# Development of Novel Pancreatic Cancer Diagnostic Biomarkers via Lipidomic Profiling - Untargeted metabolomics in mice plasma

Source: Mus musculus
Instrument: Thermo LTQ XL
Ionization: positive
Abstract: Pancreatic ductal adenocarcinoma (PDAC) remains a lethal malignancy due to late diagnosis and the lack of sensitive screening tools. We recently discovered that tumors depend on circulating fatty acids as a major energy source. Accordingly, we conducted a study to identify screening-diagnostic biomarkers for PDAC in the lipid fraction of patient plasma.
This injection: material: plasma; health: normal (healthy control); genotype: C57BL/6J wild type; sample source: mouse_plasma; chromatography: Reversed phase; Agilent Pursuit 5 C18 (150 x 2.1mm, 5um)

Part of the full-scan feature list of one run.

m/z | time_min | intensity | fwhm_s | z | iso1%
280.161 | 0.18 | 2.8e5 | 2 | - | -
171.098 | 0.28 | 2.6e5 | 6 | - | -
171.098 | 0.35 | 2.7e5 | 3 | - | -
205.085 | 0.41 | 3.7e5 | 14 | - | -
280.161 | 0.44 | 2.9e5 | 9 | - | -
280.161 | 0.54 | 3.1e5 | 4 | - | -
205.085 | 0.59 | 4.3e5 | 35 | - | -
171.098 | 0.74 | 3.1e5 | 20 | - | -
171.098 | 0.87 | 2.9e5 | 3 | - | -
152.946 | 0.96 | 2.9e5 | 16 | - | -
171.098 | 0.97 | 2.9e5 | 6 | - | -
280.161 | 0.99 | 3.0e5 | 3 | - | -
195.035 | 1.05 | 4.1e5 | 4 | - | -
280.161 | 1.05 | 2.4e5 | 2 | - | -
132.076 | 1.10 | 1.1e6 | 5 | - | -
216.922 | 1.16 | 1.2e6 | 10 | - | -
203.051 | 1.18 | 1.8e7 | 11 | 1 | 7
83.046 | 1.20 | 2.2e6 | 11 | - | -
118.086 | 1.21 | 2.2e6 | 16 | - | -
271.038 | 1.21 | 1.1e6 | 7 | - | -
225.033 | 1.21 | 1.0e6 | 7 | - | -
219.025 | 1.22 | 1.8e6 | 12 | - | -
301.140 | 1.22 | 4.0e6 | 15 | - | -
281.171 | 1.22 | 1.8e6 | 17 | - | -
261.129 | 1.23 | 8.2e6 | 12 | 1 | 11
140.067 | 1.23 | 2.9e6 | 10 | - | -
217.103 | 1.25 | 5.6e6 | 11 | - | -
115.036 | 1.25 | 1.8e6 | 10 | - | -
226.950 | 1.26 | 2.4e6 | 10 | - | -
158.963 | 1.26 | 2.4e6 | 11 | - | -
157.083 | 1.26 | 1.6e6 | 17 | - | -
90.976 | 1.26 | 1.5e6 | 11 | - | -
135.002 | 1.29 | 3.5e6 | 10 | - | -
166.085 | 1.32 | 1.6e6 | 9 | - | -
132.101 | 1.33 | 5.8e6 | 16 | - | -
289.161 | 1.33 | 1.2e6 | 4 | - | -
333.187 | 1.33 | 1.1e6 | 4 | - | -
245.135 | 1.33 | 1.1e6 | 4 | - | -
179.063 | 1.34 | 8.2e5 | 5 | - | -
347.202 | 1.36 | 9.0e5 | 3 | - | -
303.176 | 1.36 | 8.4e5 | 2 | - | -
273.065 | 1.36 | 7.5e5 | 2 | - | -
391.228 | 1.36 | 6.9e5 | 2 | - | -
251.084 | 1.40 | 5.6e5 | 2 | - | -
455.299 | 1.43 | 1.5e6 | 8 | - | -
253.099 | 1.47 | 2.2e6 | 7 | - | -
275.081 | 1.47 | 1.2e6 | 5 | - | -
229.140 | 1.50 | 1.6e6 | 6 | - | -
207.158 | 1.50 | 2.1e6 | 7 | - | -
391.228 | 1.54 | 1.3e6 | 5 | - | -
359.202 | 1.55 | 1.6e6 | 7 | - | -
121.122 | 1.58 | 1.7e7 | 158 | - | -
267.115 | 1.58 | 5.1e6 | 7 | - | -
289.097 | 1.58 | 2.1e6 | 8 | - | -
301.099 | 1.58 | 1.9e6 | 8 | - | -
168.047 | 1.62 | 1.4e7 | 8 | 1 | 9
405.244 | 1.66 | 2.3e6 | 5 | - | -
373.218 | 1.66 | 1.8e6 | 5 | - | -
752.512 | 1.73 | 1.0e6 | 6 | - | -
376.258 | 1.73 | 7.0e7 | 14 | 1 | 23
751.510 | 1.75 | 2.2e6 | 10 | - | -
61.064 | 1.76 | 7.3e6 | 177 | - | -
79.075 | 1.76 | 2.0e6 | 112 | - | -
436.315 | 1.76 | 7.4e5 | 3 | - | -
399.243 | 1.77 | 2.2e6 | 34 | - | -
393.284 | 1.81 | 2.3e7 | 17 | 1 | 23
398.239 | 1.81 | 9.9e6 | 35 | - | -
449.346 | 1.81 | 8.8e5 | 10 | - | -
373.218 | 1.82 | 1.3e6 | 7 | - | -
421.315 | 1.82 | 9.7e5 | 13 | - | -
419.259 | 1.84 | 2.5e6 | 7 | - | -
387.233 | 1.84 | 1.4e6 | 3 | - | -
122.125 | 1.94 | 1.2e6 | 110 | - | -
387.178 | 1.96 | 1.6e6 | 4 | - | -
409.160 | 1.96 | 1.3e6 | 19 | - | -
387.179 | 2.02 | 1.6e6 | 3 | - | -
387.226 | 2.06 | 1.2e6 | 3 | - | -
433.275 | 2.08 | 2.0e6 | 9 | - | -
387.233 | 2.08 | 1.1e6 | 9 | - | -
401.249 | 2.08 | 6.4e5 | 3 | - | -
387.185 | 2.09 | 1.4e6 | 4 | - | -
103.111 | 2.17 | 9.1e6 | 157 | 1 | 7
392.253 | 2.18 | 2.2e6 | 9 | - | -
414.234 | 2.18 | 1.1e6 | 9 | - | -
145.016 | 2.21 | 1.3e6 | 70 | - | -
260.236 | 2.28 | 2.0e6 | 6 | - | -
239.161 | 2.29 | 9.2e5 | 10 | - | -
205.074 | 2.29 | 1.1e6 | 59 | - | -
199.168 | 2.30 | 6.2e5 | 20 | - | -
433.275 | 2.33 | 6.2e5 | 6 | - | -
401.249 | 2.33 | 1.0e6 | 8 | - | -
447.291 | 2.34 | 2.0e6 | 9 | - | -
469.272 | 2.34 | 4.6e5 | 4 | - | -
135.101 | 2.45 | 1.2e6 | 112 | - | -
157.083 | 2.49 | 7.4e5 | 47 | - | -
325.198 | 2.49 | 3.7e5 | 4 | - | -
461.306 | 2.64 | 1.2e6 | 8 | - | -
415.264 | 2.65 | 5.2e5 | 4 | - | -
277.178 | 2.66 | 5.4e5 | 3 | - | -
235.168 | 2.68 | 5.5e5 | 4 | - | -
274.273 | 2.69 | 1.1e6 | 10 | - | -
280.161 | 2.78 | 5.5e5 | 24 | - | -
288.288 | 2.85 | 6.0e6 | 14 | 1 | 18
259.189 | 2.91 | 1.5e7 | 9 | - | -
281.171 | 2.91 | 8.6e6 | 9 | - | -
260.198 | 2.91 | 2.3e6 | 4 | - | -
185.116 | 2.91 | 1.2e6 | 7 | - | -
282.174 | 2.93 | 1.3e6 | 7 | - | -
260.236 | 2.95 | 2.1e6 | 5 | - | -
280.177 | 2.95 | 1.5e6 | 4 | - | -
280.262 | 2.95 | 1.3e6 | 6 | - | -
301.140 | 2.95 | 1.1e7 | 10 | 1 | 17
279.158 | 2.95 | 8.9e6 | 12 | 1 | 16
149.023 | 2.95 | 7.0e6 | 10 | - | -
205.085 | 2.96 | 2.5e6 | 11 | - | -
280.262 | 3.06 | 2.5e6 | 5 | - | -
320.255 | 3.06 | 1.3e6 | 17 | - | -
415.291 | 3.09 | 5.1e6 | 7 | 1 | 22
393.309 | 3.10 | 4.4e7 | 7 | 1 | 25
200.200 | 3.10 | 1.7e6 | 6 | - | -
290.283 | 3.18 | 5.8e6 | 11 | 1 | 21
205.085 | 3.18 | 1.1e6 | 5 | - | -
352.305 | 3.19 | 4.3e6 | 5 | - | -
349.233 | 3.19 | 2.1e6 | 6 | - | -
344.278 | 3.19 | 2.1e6 | 5 | - | -
309.202 | 3.29 | 4.7e7 | 8 | 1 | 18
199.168 | 3.29 | 3.6e7 | 7 | 1 | 13
287.220 | 3.29 | 2.2e7 | 7 | 1 | 17
304.247 | 3.29 | 2.0e7 | 7 | 1 | 18
111.116 | 3.29 | 1.5e7 | 7 | - | -
325.176 | 3.29 | 3.0e6 | 6 | - | -
69.069 | 3.30 | 2.1e6 | 6 | - | -
329.257 | 3.41 | 1.0e6 | 3 | - | -
179.063 | 3.41 | 9.5e5 | 6 | - | -
205.085 | 3.47 | 9.5e5 | 14 | - | -
468.306 | 3.50 | 1.0e6 | 3 | - | -
280.161 | 3.50 | 7.4e5 | 9 | - | -
590.486 | 3.53 | 1.1e6 | 5 | - | -
518.322 | 3.56 | 2.5e6 | 5 | 1 | 24
135.101 | 3.56 | 1.2e6 | 38 | - | -
157.083 | 3.56 | 7.1e5 | 11 | - | -
494.322 | 3.62 | 4.1e6 | 5 | 1 | 23
516.304 | 3.62 | 8.5e5 | 2 | - | -
351.322 | 3.62 | 6.9e5 | 3 | - | -
569.341 | 3.64 | 7.9e5 | 3 | - | -
79.075 | 3.70 | 2.0e6 | 48 | - | -
122.125 | 3.70 | 1.3e6 | 38 | - | -
522.343 | 3.70 | 9.4e5 | 3 | - | -
228.231 | 3.70 | 2.3e6 | 4 | - | -
568.336 | 3.74 | 4.3e6 | 4 | 1 | 30
316.320 | 3.74 | 1.8e6 | 13 | - | -
275.256 | 3.74 | 6.3e5 | 3 | - | -
566.319 | 3.74 | 7.4e5 | 2 | - | -
544.337 | 3.75 | 6.6e6 | 5 | 1 | 32
520.337 | 3.79 | 2.6e7 | 7 | 1 | 30
200.200 | 3.81 | 9.9e5 | 9 | - | -
542.318 | 3.82 | 2.1e6 | 11 | 1 | 27
214.252 | 3.90 | 2.1e6 | 6 | - | -
255.242 | 3.91 | 8.5e6 | 4 | 1 | 15
301.139 | 3.93 | 1.4e6 | 7 | - | -
522.352 | 3.95 | 5.0e6 | 3 | 1 | 30
546.353 | 3.95 | 2.4e6 | 3 | - | -
496.337 | 4.01 | 4.4e7 | 7 | 1 | 26
991.669 | 4.01 | 8.3e5 | 3 | - | -
337.272 | 4.05 | 6.4e6 | 4 | 1 | 22
355.282 | 4.05 | 6.0e6 | 4 | 1 | 22
377.265 | 4.05 | 4.2e6 | 3 | - | -
518.319 | 4.05 | 3.7e6 | 7 | - | -
280.262 | 4.05 | 2.1e6 | 7 | - | -
522.352 | 4.09 | 1.6e7 | 7 | 1 | 29
104.106 | 4.09 | 1.5e6 | 3 | - | -
372.309 | 4.12 | 2.5e6 | 3 | - | -
544.335 | 4.12 | 1.9e6 | 6 | - | -
318.314 | 4.14 | 2.7e6 | 9 | - | -
269.257 | 4.15 | 3.5e6 | 5 | - | -
231.250 | 4.17 | 1.4e6 | 9 | - | -
283.262 | 4.18 | 2.2e6 | 10 | - | -
256.262 | 4.20 | 2.3e7 | 4 | 1 | 18
230.247 | 4.20 | 9.8e6 | 20 | - | -
316.320 | 4.20 | 2.7e6 | 10 | - | -
301.140 | 4.23 | 2.2e6 | 16 | - | -
325.309 | 4.24 | 5.8e6 | 14 | - | -
313.272 | 4.24 | 2.3e6 | 3 | - | -
510.353 | 4.24 | 2.1e6 | 3 | - | -
282.278 | 4.28 | 5.1e7 | 4 | 1 | 20
304.260 | 4.28 | 8.7e6 | 4 | - | -
365.301 | 4.28 | 3.8e6 | 12 | - | -
270.278 | 4.29 | 2.4e6 | 4 | - | -
149.023 | 4.29 | 1.7e6 | 15 | - | -
228.231 | 4.30 | 2.7e7 | 5 | 1 | 15
379.280 | 4.31 | 6.8e6 | 4 | - | -
339.288 | 4.31 | 6.2e6 | 4 | - | -
357.299 | 4.32 | 3.4e6 | 4 | - | -
356.278 | 4.35 | 1.9e6 | 2 | - | -
283.273 | 4.38 | 7.5e7 | 4 | 1 | 19
240.267 | 4.38 | 4.3e6 | 4 | - | -
337.281 | 4.39 | 1.9e7 | 3 | 1 | 20
408.307 | 4.40 | 3.5e6 | 2 | - | -
518.320 | 4.40 | 2.0e6 | 2 | - | -
546.351 | 4.42 | 8.8e6 | 3 | 1 | 25
524.369 | 4.43 | 2.2e7 | 8 | - | -
356.293 | 4.44 | 9.5e5 | 3 | - | -
525.372 | 4.45 | 6.3e6 | 8 | 1 | 17
298.309 | 4.49 | 6.0e6 | 4 | 1 | 20
242.247 | 4.53 | 7.0e6 | 4 | - | -
228.195 | 4.54 | 1.2e7 | 4 | 1 | 13
244.189 | 4.54 | 2.8e6 | 4 | - | -
408.306 | 4.55 | 2.5e6 | 4 | - | -
270.278 | 4.55 | 1.4e7 | 4 | 1 | 19
301.140 | 4.57 | 1.6e6 | 12 | - | -
297.289 | 4.60 | 6.8e6 | 5 | - | -
371.100 | 4.62 | 6.5e6 | 6 | - | -
413.264 | 4.64 | 1.8e7 | 7 | 1 | 27
546.350 | 4.64 | 3.1e6 | 2 | - | -
284.293 | 4.65 | 2.2e7 | 3 | 1 | 17
306.275 | 4.65 | 4.1e6 | 2 | - | -
279.158 | 4.65 | 3.9e6 | 20 | - | -
391.283 | 4.66 | 2.8e7 | 10 | 1 | 26
149.023 | 4.69 | 4.5e6 | 18 | - | -
473.315 | 4.70 | 6.1e6 | 4 | - | -
310.309 | 4.71 | 1.6e7 | 4 | 1 | 20
371.314 | 4.72 | 1.2e7 | 7 | 1 | 26
332.291 | 4.72 | 3.7e6 | 4 | - | -
424.340 | 4.72 | 2.8e6 | 11 | - | -
393.296 | 4.73 | 5.0e6 | 10 | - | -
358.309 | 4.73 | 2.5e6 | 2 | - | -
312.324 | 4.75 | 4.2e6 | 4 | - | -
256.262 | 4.78 | 7.8e7 | 5 | 1 | 18
298.309 | 4.78 | 2.5e6 | 3 | - | -
259.189 | 4.78 | 2.1e6 | 26 | - | -
336.325 | 4.83 | 2.7e6 | 4 | - | -
377.297 | 4.84 | 2.2e6 | 3 | - | -
268.299 | 4.85 | 3.5e6 | 6 | - | -
311.304 | 4.86 | 6.4e7 | 6 | 1 | 22
365.312 | 4.86 | 8.2e6 | 5 | 1 | 22
621.602 | 4.86 | 1.7e6 | 2 | - | -
381.286 | 4.87 | 1.6e6 | 3 | - | -
104.106 | 4.87 | 1.5e6 | 3 | - | -
419.306 | 4.93 | 1.3e6 | 3 | - | -
326.340 | 4.97 | 8.6e6 | 5 | 1 | 21
79.075 | 4.99 | 9.5e5 | 13 | - | -
445.118 | 5.00 | 1.4e6 | 5 | - | -
280.262 | 5.00 | 1.2e6 | 3 | - | -
462.144 | 5.00 | 1.1e6 | 3 | - | -
270.278 | 5.03 | 8.1e6 | 5 | 1 | 20
298.309 | 5.04 | 1.9e7 | 5 | 1 | 21
282.278 | 5.07 | 9.7e5 | 12 | - | -
340.356 | 5.07 | 8.2e5 | 3 | - | -
505.343 | 5.09 | 9.3e5 | 2 | - | -
301.140 | 5.11 | 1.5e6 | 16 | - | -
179.063 | 5.12 | 2.9e6 | 28 | - | -
312.325 | 5.12 | 2.1e6 | 6 | - | -
408.388 | 5.15 | 1.8e6 | 10 | - | -
675.674 | 5.17 | 3.1e6 | 6 | - | -
338.340 | 5.19 | 7.6e7 | 8 | 1 | 22
435.358 | 5.19 | 5.0e7 | 7 | 1 | 26
360.322 | 5.19 | 1.7e7 | 7 | 1 | 23
323.233 | 5.19 | 4.9e6 | 6 | - | -
98.984 | 5.19 | 3.1e6 | 6 | - | -
457.340 | 5.20 | 5.4e6 | 7 | - | -
407.384 | 5.21 | 7.5e6 | 11 | - | -
340.355 | 5.24 | 7.8e6 | 5 | 1 | 21
284.293 | 5.28 | 7.7e7 | 8 | 1 | 19
366.321 | 5.28 | 2.5e6 | 4 | - | -
391.282 | 5.29 | 1.9e6 | 12 | - | -
421.323 | 5.32 | 6.4e6 | 4 | 1 | 23
405.328 | 5.32 | 2.6e6 | 4 | - | -
279.158 | 5.32 | 2.1e6 | 17 | - | -
259.189 | 5.32 | 1.9e6 | 22 | - | -
301.140 | 5.33 | 1.4e6 | 16 | - | -
149.023 | 5.36 | 1.6e6 | 16 | - | -
298.309 | 5.36 | 2.5e6 | 7 | - | -
419.344 | 5.36 | 1.2e6 | 3 | - | -
340.319 | 5.38 | 8.6e5 | 3 | - | -
400.340 | 5.51 | 1.9e6 | 18 | - | -
447.342 | 5.52 | 1.6e7 | 20 | 1 | 28
425.360 | 5.54 | 5.5e7 | 17 | 1 | 29
313.236 | 5.54 | 2.3e6 | 13 | - | -
127.147 | 5.54 | 1.3e6 | 6 | - | -
341.267 | 5.54 | 1.2e6 | 10 | - | -
308.293 | 5.55 | 2.7e6 | 4 | - | -
155.069 | 5.56 | 1.6e6 | 15 | - | -
281.210 | 5.57 | 4.4e6 | 16 | - | -
242.283 | 5.58 | 6.0e6 | 17 | 1 | 17
427.367 | 5.58 | 2.3e6 | 15 | - | -
666.638 | 5.58 | 9.6e5 | 4 | - | -
463.316 | 5.60 | 3.4e6 | 8 | - | -
340.356 | 5.67 | 2.0e6 | 5 | - | -
682.631 | 5.70 | 2.4e6 | 13 | 1 | 42
366.371 | 5.70 | 2.1e6 | 5 | - | -
149.023 | 5.77 | 1.1e6 | 34 | - | -
322.309 | 5.81 | 9.2e5 | 2 | - | -
258.278 | 5.82 | 4.9e7 | 33 | 1 | 18
301.140 | 5.82 | 2.4e6 | 28 | - | -
259.189 | 5.82 | 1.4e6 | 31 | - | -
391.282 | 5.82 | 8.9e5 | 23 | - | -
104.106 | 5.82 | 8.8e5 | 18 | - | -
79.075 | 5.82 | 8.5e5 | 44 | - | -
442.352 | 5.86 | 5.5e6 | 6 | 1 | 27
312.325 | 5.86 | 2.1e6 | 4 | - | -
413.264 | 5.87 | 5.8e5 | 13 | - | -
260.284 | 5.88 | 6.3e5 | 20 | - | -
701.556 | 5.89 | 8.8e5 | 4 | - | -
284.293 | 5.93 | 5.9e5 | 25 | - | -
536.428 | 5.94 | 5.9e5 | 11 | - | -
135.101 | 5.98 | 5.4e5 | 24 | - | -
209.051 | 5.98 | 5.1e5 | 23 | - | -
195.035 | 5.98 | 4.7e5 | 19 | - | -
279.158 | 6.01 | 1.6e6 | 34 | - | -
392.371 | 6.01 | 4.4e5 | 4 | - | -
122.125 | 6.10 | 4.5e5 | 5 | - | -
368.350 | 6.13 | 7.4e5 | 13 | - | -
757.554 | 6.14 | 6.1e5 | 5 | - | -
424.449 | 6.22 | 1.0e6 | 5 | - | -
122.125 | 6.26 | 3.8e5 | 4 | - | -
782.566 | 6.30 | 1.9e6 | 7 | 1 | 48
663.450 | 6.32 | 7.2e6 | 6 | 1 | 42
756.549 | 6.32 | 1.7e6 | 5 | 1 | 55
920.721 | 6.32 | 5.7e5 | 4 | - | -
685.432 | 6.34 | 8.4e5 | 8 | - | -
703.571 | 6.34 | 3.4e6 | 4 | 1 | 38
379.352 | 6.38 | 7.4e6 | 9 | 1 | 23
115.169 | 6.40 | 4.3e5 | 4 | - | -
284.293 | 6.40 | 4.0e5 | 14 | - | -
256.262 | 6.40 | 3.0e5 | 12 | - | -
806.565 | 6.41 | 2.4e6 | 7 | 1 | 44
145.762 | 6.44 | 4.0e5 | 7 | - | -
135.101 | 6.44 | 2.8e5 | 11 | - | -
279.157 | 6.46 | 2.2e5 | 11 | - | -
782.566 | 6.54 | 2.1e6 | 6 | 1 | 47
115.168 | 6.55 | 3.0e5 | 5 | - | -
808.580 | 6.57 | 1.8e5 | 2 | - | -
760.571 | 6.62 | 3.0e5 | 15 | - | -
115.177 | 6.68 | 2.4e5 | 4 | - | -
145.770 | 6.68 | 2.0e5 | 3 | - | -
185.092 | 6.79 | 2.3e5 | 6 | - | -
258.277 | 6.80 | 4.2e6 | 15 | - | -
780.548 | 6.80 | 2.9e5 | 14 | - | -
143.045 | 6.80 | 1.9e5 | 2 | - | -
195.035 | 6.81 | 1.9e5 | 5 | - | -
209.050 | 6.83 | 2.8e5 | 12 | - | -
433.322 | 6.83 | 2.8e5 | 6 | - | -
452.480 | 6.92 | 1.2e6 | 10 | 1 | 32
784.581 | 6.96 | 1.9e6 | 10 | 1 | 47
782.566 | 6.96 | 6.0e5 | 7 | - | -
145.785 | 6.96 | 5.3e5 | 4 | - | -
149.022 | 6.96 | 3.8e5 | 4 | - | -
369.349 | 6.99 | 1.1e7 | 8 | 1 | 29
758.565 | 6.99 | 4.6e6 | 9 | 1 | 43
279.157 | 7.00 | 7.4e5 | 12 | - | -
259.203 | 7.03 | 7.6e5 | 4 | - | -
259.281 | 7.04 | 6.7e5 | 21 | - | -
301.139 | 7.04 | 8.5e5 | 13 | - | -
281.171 | 7.04 | 4.1e5 | 6 | - | -
772.581 | 7.05 | 5.2e5 | 4 | - | -
391.282 | 7.05 | 4.9e5 | 9 | - | -
149.022 | 7.06 | 6.3e5 | 7 | - | -
104.106 | 7.08 | 6.6e5 | 13 | - | -
284.293 | 7.09 | 2.8e5 | 35 | - | -
272.293 | 7.10 | 1.4e6 | 25 | - | -
834.597 | 7.11 | 5.6e5 | 5 | - | -
734.565 | 7.11 | 3.9e5 | 5 | - | -
259.189 | 7.14 | 4.2e5 | 3 | - | -
760.582 | 7.17 | 2.7e6 | 8 | 1 | 43
782.563 | 7.17 | 1.7e5 | 2 | - | -
145.804 | 7.24 | 2.5e5 | 4 | - | -
143.045 | 7.29 | 3.2e5 | 11 | - | -
185.092 | 7.29 | 3.6e5 | 11 | - | -
810.596 | 7.32 | 1.3e6 | 7 | 1 | 51
383.365 | 7.32 | 4.3e5 | 6 | - | -
279.158 | 7.34 | 2.5e5 | 5 | - | -
115.216 | 7.34 | 2.4e5 | 2 | - | -
115.014 | 7.38 | 2.0e5 | 3 | - | -
786.597 | 7.42 | 2.0e6 | 21 | 1 | 47
788.604 | 7.49 | 2.5e5 | 13 | - | -
421.399 | 7.55 | 3.9e5 | 9 | - | -
808.578 | 7.61 | 3.0e5 | 17 | - | -
185.092 | 7.62 | 3.7e5 | 9 | - | -
143.045 | 7.63 | 3.0e5 | 7 | - | -
259.203 | 7.68 | 6.1e5 | 11 | - | -
259.281 | 7.68 | 5.0e5 | 15 | - | -
812.613 | 7.76 | 4.8e5 | 10 | - | -
480.511 | 7.77 | 4.2e6 | 10 | 1 | 37
760.582 | 7.82 | 2.8e5 | 3 | - | -
195.035 | 7.85 | 4.4e5 | 38 | - | -
135.101 | 7.91 | 4.1e5 | 26 | - | -
104.106 | 7.91 | 5.7e5 | 25 | - | -
391.282 | 7.91 | 4.3e5 | 24 | - | -
259.189 | 7.93 | 1.0e6 | 13 | - | -
259.263 | 7.95 | 5.9e5 | 13 | - | -
143.045 | 7.96 | 6.4e5 | 26 | - | -
270.314 | 8.02 | 7.9e6 | 15 | 1 | 20
79.075 | 8.02 | 4.6e5 | 14 | - | -
259.189 | 8.07 | 8.3e5 | 5 | - | -
104.106 | 8.11 | 5.9e5 | 6 | - | -
788.613 | 8.14 | 8.9e5 | 11 | - | -
789.616 | 8.16 | 4.1e5 | 4 | - | -
494.527 | 8.27 | 7.2e5 | 20 | - | -
259.201 | 8.34 | 9.1e5 | 21 | - | -
79.075 | 8.39 | 5.0e5 | 3 | - | -
